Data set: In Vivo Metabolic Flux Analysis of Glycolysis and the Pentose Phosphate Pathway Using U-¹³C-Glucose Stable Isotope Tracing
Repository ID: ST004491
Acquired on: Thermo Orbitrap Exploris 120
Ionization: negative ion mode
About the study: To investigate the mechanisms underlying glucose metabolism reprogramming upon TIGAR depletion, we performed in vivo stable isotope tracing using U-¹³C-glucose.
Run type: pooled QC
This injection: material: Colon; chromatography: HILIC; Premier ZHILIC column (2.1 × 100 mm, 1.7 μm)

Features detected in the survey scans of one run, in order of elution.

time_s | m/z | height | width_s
271 | 443.0567 | 4.7e5 | 2
271 | 146.0347 | 4.5e5 | 4
271 | 576.0260 | 2.7e5 | 2
271 | 378.0114 | 5.9e5 | 3
271 | 377.0133 | 4.9e5 | 2
271 | 119.0237 | 2.8e5 | 5
271 | 92.0127 | 2.7e5 | 4
272 | 343.0754 | 1.3e6 | 3
272 | 245.9713 | 3.3e5 | 4
272 | 109.0407 | 9.8e5 | 4
272 | 329.0868 | 8.1e5 | 3
272 | 243.9760 | 7.2e5 | 4
272 | 244.9737 | 5.7e5 | 5
272 | 347.0506 | 3.4e5 | 4
272 | 101.0720 | 3.0e5 | 2
272 | 373.1214 | 2.8e5 | 3
272 | 497.1381 | 2.3e5 | 2
273 | 142.9985 | 1.8e6 | 2
273 | 135.0298 | 1.4e6 | 2
273 | 481.1642 | 6.6e5 | 2
273 | 227.0529 | 3.5e5 | 4
273 | 257.0777 | 3.4e5 | 2
273 | 493.1197 | 3.0e5 | 2
273 | 378.1041 | 2.6e5 | 1
273 | 319.0781 | 2.5e5 | 2
273 | 173.0091 | 1.5e6 | 3
273 | 494.1174 | 7.7e5 | 3
273 | 487.1778 | 4.1e5 | 4
273 | 395.1161 | 2.8e5 | 3
273 | 210.0257 | 2.6e5 | 4
273 | 146.0592 | 2.2e5 | 3
274 | 348.0482 | 7.0e5 | 4
274 | 230.0394 | 3.6e5 | 3
274 | 384.0251 | 1.8e5 | 3
274 | 167.0438 | 2.8e5 | 6
274 | 424.5792 | 2.2e5 | 5
274 | 237.9561 | 1.8e5 | 3
274 | 227.0649 | 1.3e6 | 4
274 | 256.2363 | 2.4e5 | 14
275 | 116.9285 | 1.5e6 | 3
275 | 226.9964 | 3.9e5 | 4
275 | 194.9058 | 2.8e5 | 2
275 | 98.9490 | 2.7e5 | 4
275 | 806.1314 | 2.6e5 | 3
275 | 154.9474 | 1.9e5 | 3
275 | 283.0286 | 2.1e5 | 3
276 | 361.0906 | 1.4e6 | 2
276 | 784.1497 | 1.3e6 | 4
276 | 147.0298 | 9.3e5 | 3
276 | 321.0827 | 7.4e5 | 4
276 | 388.1096 | 1.9e5 | 2
276 | 444.1724 | 4.0e5 | 3
276 | 348.0869 | 2.3e5 | 4
276 | 520.1228 | 1.8e5 | 3
277 | 163.0611 | 3.6e5 | 3
277 | 128.0353 | 4.6e5 | 4
277 | 175.0723 | 3.9e5 | 3
277 | 458.1282 | 2.8e5 | 6
277 | 415.1454 | 2.1e5 | 1
278 | 75.0087 | 1.1e6 | 5
278 | 259.0128 | 8.3e5 | 4
278 | 277.1404 | 7.9e5 | 2
278 | 655.2225 | 7.6e5 | 3
278 | 124.0074 | 5.4e5 | 7
278 | 457.1672 | 4.4e5 | 2
278 | 492.0787 | 3.1e5 | 5
278 | 381.1102 | 2.6e5 | 4
278 | 928.2971 | 2.4e5 | 3
278 | 174.0407 | 2.2e5 | 7
278 | 359.0184 | 2.2e5 | 4
278 | 156.9909 | 2.0e5 | 13
278 | 493.0774 | 2.0e5 | 5
278 | 105.0193 | 1.8e5 | 6
278 | 168.0431 | 1.5e6 | 3
278 | 171.0064 | 1.4e6 | 3
278 | 152.9958 | 1.0e6 | 4
278 | 299.1014 | 8.4e5 | 4
278 | 257.0430 | 8.2e5 | 3
278 | 78.9592 | 7.8e5 | 3
278 | 118.0510 | 7.1e5 | 4
278 | 912.3235 | 6.1e5 | 4
278 | 78.9577 | 4.4e5 | 3
278 | 671.1968 | 4.1e5 | 4
278 | 499.1825 | 3.5e5 | 3
278 | 346.1272 | 3.0e5 | 3
278 | 168.0778 | 2.9e5 | 5
278 | 375.1538 | 2.9e5 | 3
278 | 832.2994 | 2.6e5 | 3
278 | 331.1273 | 2.6e5 | 3
278 | 292.0723 | 2.5e5 | 4
278 | 302.1010 | 2.2e5 | 3
278 | 887.2394 | 2.0e5 | 4
278 | 806.2772 | 2.0e5 | 3
278 | 319.0913 | 1.9e5 | 4
278 | 114.0197 | 1.2e6 | 3
278 | 428.1092 | 1.1e6 | 3
278 | 398.1200 | 6.4e5 | 5
278 | 770.3009 | 4.6e5 | 3
278 | 160.0377 | 4.6e5 | 4
278 | 84.9906 | 3.5e5 | 5
